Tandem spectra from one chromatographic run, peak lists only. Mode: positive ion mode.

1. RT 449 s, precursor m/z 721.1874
223.046; 3
237.065; 13
238.066; 3
239.062; 3
285.000; 6
286.994; 2
299.051; 5
300.051; 5
301.050; 4
341.007; 3
343.006; 3
355.060; 8
356.062; 7
357.059; 13
358.059; 4
359.020; 3
360.021; 5
361.016; 7
371.094; 2
430.082; 4
431.079; 4
432.076; 2
551.327; 2
587.545; 3
607.392; 2
685.437; 31
719.484; 2
721.188; 100

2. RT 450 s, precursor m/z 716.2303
73.017; 9
149.024; 8
167.036; 16
223.049; 18
225.029; 15
237.065; 100
238.065; 19
239.077; 8
266.985; 8
281.038; 9
284.999; 34
285.997; 9
297.074; 7
299.051; 45
300.051; 14
301.046; 7
341.007; 9
355.061; 93
356.061; 35
357.058; 17
359.019; 65
360.020; 15
361.019; 8
371.094; 28
372.094; 6
429.081; 34
430.083; 16
431.077; 14

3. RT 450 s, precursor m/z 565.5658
80.919; 6
90.950; 3
158.944; 6
184.867; 3
193.070; 3
195.085; 4
197.061; 3
267.255; 4
281.283; 19
282.267; 100
283.268; 17
284.280; 4
299.292; 12
300.296; 5
309.317; 17
310.300; 81
311.304; 28
312.316; 5
315.182; 3
327.325; 12
333.237; 3
562.394; 5
563.372; 6
565.564; 5

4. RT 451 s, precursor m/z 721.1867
149.023; 2
167.038; 2
223.050; 4
224.051; 3
225.031; 4
237.065; 13
238.066; 5
239.063; 7
284.998; 4
285.998; 2
286.996; 3
299.050; 4
300.049; 4
301.050; 3
341.010; 2
355.061; 10
356.062; 7
357.060; 13
358.062; 3
359.019; 5
360.023; 6
361.018; 6
362.021; 4
373.092; 4
431.080; 4
432.078; 2
685.436; 24
721.185; 100

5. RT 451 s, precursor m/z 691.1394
132.963; 2
158.945; 3
195.085; 2
197.057; 2
223.050; 2
227.030; 2
240.952; 3
295.136; 2
299.051; 3
301.048; 2
311.288; 3
355.058; 2
356.060; 6
357.062; 2
519.265; 2
553.449; 3
627.534; 2
628.541; 2
646.987; 2
687.444; 11
687.601; 3
688.451; 6
689.372; 2
689.526; 6
689.568; 3
691.138; 100

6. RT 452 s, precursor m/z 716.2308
73.018; 10
149.026; 12
167.035; 9
223.049; 18
225.028; 18
237.065; 98
238.067; 17
239.065; 12
266.990; 8
281.039; 12
284.999; 30
285.997; 10
299.051; 48
300.052; 13
341.008; 11
342.007; 9
355.062; 100
356.063; 42
357.060; 23
359.020; 62
360.023; 17
361.018; 13
371.092; 29
372.098; 7
373.080; 9
429.082; 31
430.085; 12
431.082; 8

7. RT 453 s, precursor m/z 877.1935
136.979; 4
211.002; 6
285.026; 6
359.048; 31
360.049; 10
361.045; 5
433.070; 30
434.071; 10
435.068; 8
467.098; 41
468.099; 18
469.097; 10
470.096; 4
541.118; 100
542.119; 61
543.118; 37
544.116; 11
545.125; 2
615.138; 13
616.137; 6
617.142; 5
618.136; 3
874.179; 2

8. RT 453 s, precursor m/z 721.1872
158.942; 6
223.050; 7
224.047; 7
226.934; 8
237.062; 22
238.069; 13
239.064; 8
240.953; 5
285.000; 6
285.996; 6
299.049; 15
301.048; 7
341.010; 5
343.005; 5
355.065; 16
356.061; 17
357.059; 15
359.021; 17
360.013; 8
361.016; 10
373.092; 5
431.083; 6
495.259; 6
685.434; 94
686.445; 7
718.481; 5
719.574; 5
721.187; 100

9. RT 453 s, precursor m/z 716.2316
167.035; 15
223.046; 13
225.026; 18
237.064; 86
238.067; 19
239.072; 15
266.983; 9
281.042; 10
284.996; 32
286.000; 14
297.074; 13
299.050; 68
341.011; 11
355.062; 100
356.061; 46
357.053; 20
358.062; 9
359.020; 39
360.017; 22
361.023; 15
371.092; 22
372.092; 11
373.070; 14
429.082; 35
430.078; 14
431.085; 11
497.285; 13
713.595; 11

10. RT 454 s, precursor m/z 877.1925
136.978; 3
211.003; 5
285.026; 4
359.049; 34
360.050; 8
361.047; 5
433.070; 32
434.072; 10
435.070; 5
467.097; 37
468.098; 19
469.096; 11
470.095; 3
541.119; 100
542.120; 52
543.118; 36
544.116; 11
545.115; 3
615.141; 10
616.139; 6
617.138; 4

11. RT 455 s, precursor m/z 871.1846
211.003; 4
285.030; 3
359.049; 22
433.069; 18
434.074; 3
467.097; 34
468.097; 4
541.120; 100
542.118; 7
615.141; 9
871.186; 12

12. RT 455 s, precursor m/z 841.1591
841.159; 100

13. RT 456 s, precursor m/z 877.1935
136.978; 4
211.003; 4
285.025; 4
359.049; 30
360.050; 8
361.046; 5
433.070; 29
434.070; 11
435.068; 6
467.098; 38
468.098; 16
469.095; 10
470.097; 2
541.118; 100
542.119; 50
543.118; 34
544.116; 12
545.116; 2
615.139; 10
616.141; 6
617.140; 4

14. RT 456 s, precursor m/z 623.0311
269.924; 6
274.920; 4
287.938; 4
289.933; 10
292.912; 4
309.943; 6
311.938; 5
329.949; 4
331.945; 11
333.940; 5
351.951; 8
352.933; 4
373.958; 7
391.965; 4
393.964; 22
395.957; 5
411.973; 7
413.967; 15
415.968; 13
455.983; 24
457.978; 6
475.991; 24
477.985; 38
478.983; 6
540.003; 100
541.009; 13
558.014; 30
623.032; 85

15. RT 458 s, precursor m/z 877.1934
136.979; 3
211.003; 4
285.026; 4
359.049; 32
360.049; 10
361.047; 5
433.070; 31
434.072; 11
435.069; 6
467.097; 39
468.099; 17
469.096; 10
470.095; 3
541.119; 100
542.119; 49
543.117; 35
544.118; 12
545.116; 3
615.139; 10
616.139; 6
617.140; 5

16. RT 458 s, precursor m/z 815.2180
73.018; 12
147.045; 8
149.023; 20
167.036; 24
221.069; 14
225.028; 26
239.080; 57
240.082; 12
266.986; 8
281.039; 17
282.041; 10
284.998; 27
286.997; 9
299.050; 61
300.053; 20
301.050; 12
341.009; 8
344.968; 10
355.061; 100
356.062; 32
357.059; 24
359.019; 31
360.025; 11
361.020; 7
415.031; 16
416.034; 11
418.990; 9
429.081; 7

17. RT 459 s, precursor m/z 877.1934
136.979; 4
211.004; 5
285.027; 4
359.049; 33
360.050; 10
361.047; 5
433.069; 33
434.071; 11
435.068; 7
467.098; 39
468.098; 18
469.096; 10
470.096; 3
541.118; 100
542.119; 55
543.117; 33
544.117; 11
545.116; 3
615.139; 13
616.141; 7
617.137; 5

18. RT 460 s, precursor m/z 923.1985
136.978; 3
211.003; 4
285.025; 5
359.049; 38
360.049; 8
361.047; 6
433.071; 41
434.071; 15
435.068; 10
436.065; 3
467.098; 42
468.097; 17
469.096; 10
470.096; 4
541.120; 100
542.119; 46
543.118; 40
544.116; 11
545.120; 4
615.136; 12
616.144; 8
617.142; 6
855.213; 67
856.211; 50
857.209; 48
858.207; 28
859.209; 10
860.205; 4

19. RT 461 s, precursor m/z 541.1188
73.018; 1
90.950; 1
149.023; 1
158.942; 1
167.035; 2
169.036; 1
194.067; 1
200.939; 1
241.076; 1
256.251; 3
257.255; 1
281.037; 1
283.250; 2
284.280; 2
299.050; 5
300.052; 2
301.049; 5
302.053; 1
303.045; 1
311.289; 3
346.966; 1
347.962; 1
360.020; 1
361.016; 1
417.029; 1
497.272; 1
539.313; 1
541.118; 100

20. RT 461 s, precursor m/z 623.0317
158.944; 4
247.920; 7
269.925; 8
287.935; 6
289.934; 11
311.939; 7
329.955; 4
331.947; 9
333.939; 4
351.949; 11
352.931; 5
373.957; 7
393.963; 28
411.975; 5
413.974; 24
415.966; 19
455.981; 22
457.981; 5
475.989; 22
477.985; 41
540.003; 100
541.009; 8
558.015; 33
623.031; 85

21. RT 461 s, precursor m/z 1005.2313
240.952; 1
297.072; 1
355.062; 2
357.057; 2
429.084; 1
467.089; 2
541.116; 3
543.109; 1
855.202; 4
856.212; 3
1003.260; 3
1005.230; 100

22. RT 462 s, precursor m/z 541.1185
90.950; 1
104.966; 1
147.045; 1
149.024; 1
151.025; 1
158.943; 1
167.036; 1
169.032; 1
200.936; 1
223.076; 1
256.248; 3
283.035; 2
283.252; 1
284.284; 1
285.021; 1
295.143; 1
299.051; 3
300.048; 2
301.049; 6
302.046; 1
303.046; 1
311.284; 2
312.297; 1
346.970; 1
361.018; 1
417.026; 1
418.029; 1
541.119; 100

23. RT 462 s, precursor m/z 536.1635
90.950; 5
147.044; 10
149.024; 24
150.025; 4
158.945; 4
167.035; 25
168.036; 4
221.068; 4
223.048; 12
225.027; 9
239.081; 10
256.251; 4
281.039; 29
282.043; 8
282.272; 3
283.030; 6
299.051; 100
300.051; 29
301.048; 13
311.286; 5
326.954; 6
328.949; 3
344.969; 23
345.966; 6
359.020; 12
360.022; 5
361.019; 6
415.030; 15

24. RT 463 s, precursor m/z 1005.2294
175.018; 2
223.044; 2
226.935; 1
240.953; 2
267.985; 1
357.063; 2
541.117; 2
855.202; 1
1003.266; 3
1005.230; 100

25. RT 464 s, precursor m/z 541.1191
90.950; 1
149.024; 1
151.021; 1
167.036; 3
169.033; 1
184.872; 1
200.935; 1
239.080; 1
241.080; 1
256.250; 1
281.040; 1
283.039; 1
283.252; 1
284.039; 1
284.280; 1
299.051; 2
300.052; 3
301.049; 4
302.048; 1
303.050; 1
311.282; 1
346.967; 2
359.019; 1
417.029; 1
419.021; 1
539.312; 1
541.119; 100

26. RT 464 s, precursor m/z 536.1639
147.044; 8
149.024; 24
150.025; 6
158.945; 4
167.036; 30
221.068; 7
223.049; 7
225.028; 11
239.081; 8
256.253; 4
281.039; 28
282.041; 8
282.265; 6
299.051; 100
300.051; 29
301.049; 20
302.051; 4
311.285; 6
326.956; 5
344.967; 18
345.970; 5
346.967; 7
355.064; 4
359.019; 12
360.022; 4
415.030; 15
416.030; 6
417.027; 5

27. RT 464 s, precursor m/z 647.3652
104.967; 1
158.941; 2
172.960; 1
181.064; 2
184.873; 1
200.935; 2
226.934; 3
240.950; 2
343.213; 2
347.170; 1
441.287; 2
571.494; 1
585.516; 2
645.445; 2
645.495; 1
647.364; 100

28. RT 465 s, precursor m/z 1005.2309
357.058; 2
1003.241; 2
1005.232; 100

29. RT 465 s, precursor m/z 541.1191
73.017; 1
147.045; 1
149.024; 1
151.021; 1
167.036; 2
168.038; 1
169.034; 1
172.962; 1
256.252; 1
281.041; 1
283.034; 1
284.282; 1
299.051; 3
300.054; 2
301.049; 3
302.053; 1
311.281; 1
328.951; 1
345.966; 1
346.968; 1
417.027; 1
541.118; 100

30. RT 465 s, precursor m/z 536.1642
73.018; 5
147.043; 11
149.024; 28
150.026; 3
167.036; 28
168.037; 4
221.070; 4
223.049; 7
224.048; 3
225.029; 7
239.079; 11
281.040; 31
282.039; 8
282.265; 3
283.025; 6
299.050; 100
300.052; 32
301.048; 20
326.956; 7
341.010; 4
344.969; 22
345.968; 9
346.967; 5
359.022; 13
360.022; 5
415.029; 15
416.035; 6
417.029; 5

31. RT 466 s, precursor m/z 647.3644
132.963; 1
158.945; 1
184.871; 1
207.943; 1
214.951; 1
226.939; 1
240.952; 1
323.134; 1
347.168; 1
576.496; 1
644.576; 1
645.340; 1
645.439; 1
645.497; 1
647.365; 100

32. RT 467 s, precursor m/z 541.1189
149.024; 1
167.036; 2
168.036; 1
169.034; 1
256.250; 1
281.039; 1
282.043; 1
283.037; 1
283.252; 1
284.285; 1
299.052; 3
300.053; 1
301.048; 3
302.048; 1
311.284; 1
346.968; 1
361.019; 1
417.030; 1
541.118; 100

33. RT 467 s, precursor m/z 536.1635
73.017; 4
147.046; 6
149.024; 30
150.024; 6
158.943; 4
167.035; 32
168.036; 5
221.067; 4
223.048; 7
225.026; 10
239.080; 14
281.038; 36
282.041; 9
283.033; 8
299.051; 100
300.051; 31
301.049; 15
326.958; 7
344.967; 25
345.967; 7
346.969; 4
355.065; 3
359.018; 12
360.022; 5
415.032; 13
416.029; 9
417.026; 5
503.107; 3

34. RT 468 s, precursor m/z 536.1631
73.017; 5
90.950; 3
147.044; 11
149.023; 19
150.025; 5
151.022; 3
167.036; 22
169.033; 3
221.067; 5
223.049; 4
225.028; 11
239.079; 11
281.038; 27
282.040; 9
283.021; 8
299.050; 100
300.051; 27
301.049; 17
326.953; 4
344.967; 23
345.966; 8
346.966; 4
359.021; 13
360.016; 3
361.015; 3
415.031; 15
416.032; 5
417.027; 4

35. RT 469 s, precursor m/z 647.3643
147.091; 3
158.944; 5
172.964; 4
177.066; 3
200.936; 4
226.939; 5
240.948; 6
295.143; 3
347.172; 7
403.237; 3
441.287; 5
585.520; 4
608.422; 10
609.427; 10
645.386; 5
645.494; 4
645.548; 4
647.363; 100

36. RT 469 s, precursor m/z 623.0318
226.934; 6
247.918; 4
287.939; 5
289.931; 8
290.920; 4
311.941; 4
329.949; 6
331.945; 17
333.941; 8
351.951; 5
353.950; 7
373.956; 8
393.963; 23
395.956; 5
413.972; 17
415.967; 11
455.982; 21
475.986; 33
476.990; 4
477.987; 44
478.989; 5
493.995; 5
540.006; 92
541.009; 13
558.013; 29
619.438; 5
621.412; 5
623.030; 100

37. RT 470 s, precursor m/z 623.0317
145.979; 6
172.962; 8
176.994; 5
204.958; 5
216.907; 6
226.937; 12
269.927; 8
287.931; 8
289.933; 9
291.926; 7
331.945; 23
333.941; 7
349.957; 5
351.953; 12
391.967; 8
393.964; 21
413.971; 14
415.966; 15
455.982; 18
475.992; 28
477.985; 50
478.977; 6
540.006; 100
541.009; 14
558.015; 41
620.451; 8
621.406; 6
623.033; 98

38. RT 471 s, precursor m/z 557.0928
90.950; 65
132.966; 36
158.944; 100
181.066; 31
214.957; 36
216.906; 51
226.939; 40
240.953; 38
343.207; 38
555.296; 32
555.338; 29
555.428; 59
555.470; 36

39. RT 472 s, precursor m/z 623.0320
125.969; 6
187.990; 4
247.920; 4
268.978; 4
269.931; 4
287.936; 6
289.930; 4
291.925; 5
311.282; 4
331.945; 9
333.941; 6
351.951; 10
353.944; 4
354.935; 4
373.958; 4
393.963; 18
413.972; 11
414.958; 3
415.967; 12
455.984; 12
475.988; 18
477.988; 34
540.004; 100
541.011; 8
558.014; 24
559.011; 4
621.425; 7
623.032; 78

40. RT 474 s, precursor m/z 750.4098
88.085; 4
158.944; 2
226.936; 4
685.436; 6
695.355; 3
709.382; 100
710.386; 48
711.382; 54
712.383; 22
713.387; 2
750.418; 2

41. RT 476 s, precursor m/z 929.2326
73.018; 2
223.048; 4
224.048; 2
225.031; 2
284.999; 5
285.998; 3
299.051; 10
300.053; 5
301.049; 3
341.010; 2
355.062; 22
356.062; 16
357.060; 14
358.061; 3
359.019; 10
360.024; 6
361.018; 4
371.094; 7
372.093; 3
373.088; 6
429.081; 7
430.085; 4
431.079; 5
446.115; 3
795.202; 10
796.205; 6
797.200; 3
929.231; 100

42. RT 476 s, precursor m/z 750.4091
88.085; 4
226.939; 4
685.437; 3
686.435; 2
693.352; 4
709.381; 100
710.385; 47
711.381; 66
712.383; 21
713.395; 5
750.406; 3

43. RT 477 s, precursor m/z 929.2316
223.049; 9
266.986; 3
284.999; 7
285.999; 3
286.996; 3
297.068; 2
299.052; 12
300.052; 5
301.051; 5
341.010; 3
355.062; 31
356.063; 21
357.061; 16
358.061; 4
359.020; 9
360.022; 8
361.021; 7
371.093; 9
372.093; 7
373.090; 5
429.083; 7
430.084; 6
431.083; 7
432.082; 2
795.208; 7
796.209; 8
797.209; 4
929.231; 100

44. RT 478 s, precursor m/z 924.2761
167.037; 7
223.048; 15
225.027; 6
239.082; 5
281.039; 7
284.998; 14
286.996; 4
297.069; 7
299.050; 32
300.052; 9
301.049; 5
341.010; 6
355.062; 100
356.062; 37
357.060; 22
358.058; 6
359.021; 36
360.020; 10
361.020; 8
371.092; 33
372.095; 16
373.087; 9
415.030; 5
429.083; 33
430.083; 14
431.083; 7
445.115; 12
446.118; 6

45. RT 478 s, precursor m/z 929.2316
149.024; 3
223.049; 8
225.028; 4
281.036; 4
284.999; 10
285.996; 3
299.051; 13
300.052; 9
301.049; 5
341.008; 3
355.062; 30
356.063; 21
357.061; 21
358.061; 4
359.020; 15
360.019; 7
361.017; 8
371.092; 9
372.094; 7
373.091; 7
429.082; 6
430.085; 7
431.081; 8
446.115; 3
447.112; 3
795.205; 6
796.207; 5
929.231; 100

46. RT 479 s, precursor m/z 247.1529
83.032; 3
107.036; 10
124.064; 100
125.066; 6
148.066; 31
149.060; 3
165.094; 10

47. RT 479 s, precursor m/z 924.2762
149.024; 6
167.038; 5
223.048; 15
225.029; 8
266.986; 7
281.040; 6
284.998; 17
297.072; 4
299.051; 44
300.051; 8
301.048; 5
341.009; 8
355.062; 100
356.062; 31
357.060; 22
358.060; 5
359.020; 38
360.021; 13
361.017; 8
371.094; 35
372.095; 12
373.085; 11
415.034; 5
429.083; 29
430.083; 14
431.081; 8
445.115; 12
446.115; 6

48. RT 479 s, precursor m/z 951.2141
211.004; 2
285.029; 4
359.047; 6
433.070; 38
434.072; 14
435.069; 6
467.097; 25
468.099; 10
469.097; 8
470.098; 2
507.091; 15
508.092; 5
509.087; 4
541.119; 100
542.119; 44
543.117; 32
544.118; 12
545.113; 3
615.140; 18
616.139; 13
617.137; 8
618.134; 3
948.208; 2

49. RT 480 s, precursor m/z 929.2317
149.023; 3
167.036; 3
223.049; 7
281.040; 3
284.999; 8
286.001; 3
286.999; 3
299.052; 12
300.052; 6
301.047; 5
341.008; 3
342.012; 2
355.062; 36
356.063; 20
357.059; 17
358.060; 4
359.019; 15
360.021; 9
361.017; 8
371.094; 11
372.093; 6
373.090; 7
429.082; 8
430.084; 7
431.083; 7
445.117; 3
446.115; 3
929.231; 100

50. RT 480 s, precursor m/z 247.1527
107.035; 10
124.064; 100
125.064; 3
148.065; 25
165.095; 7
189.100; 3

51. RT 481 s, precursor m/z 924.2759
149.024; 4
167.037; 6
223.048; 18
225.028; 5
239.080; 5
266.989; 4
281.040; 9
284.998; 16
297.072; 8
299.051; 33
300.051; 8
301.050; 6
341.009; 9
355.062; 100
356.062; 34
357.059; 20
359.020; 40
360.020; 11
361.019; 10
371.093; 41
372.094; 16
373.087; 10
415.033; 4
429.083; 34
430.084; 13
431.080; 8
445.113; 13
446.115; 8

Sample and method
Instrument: impact HD
Run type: pooled QC
Project: Human Skin Microbiome Isolates
Tags: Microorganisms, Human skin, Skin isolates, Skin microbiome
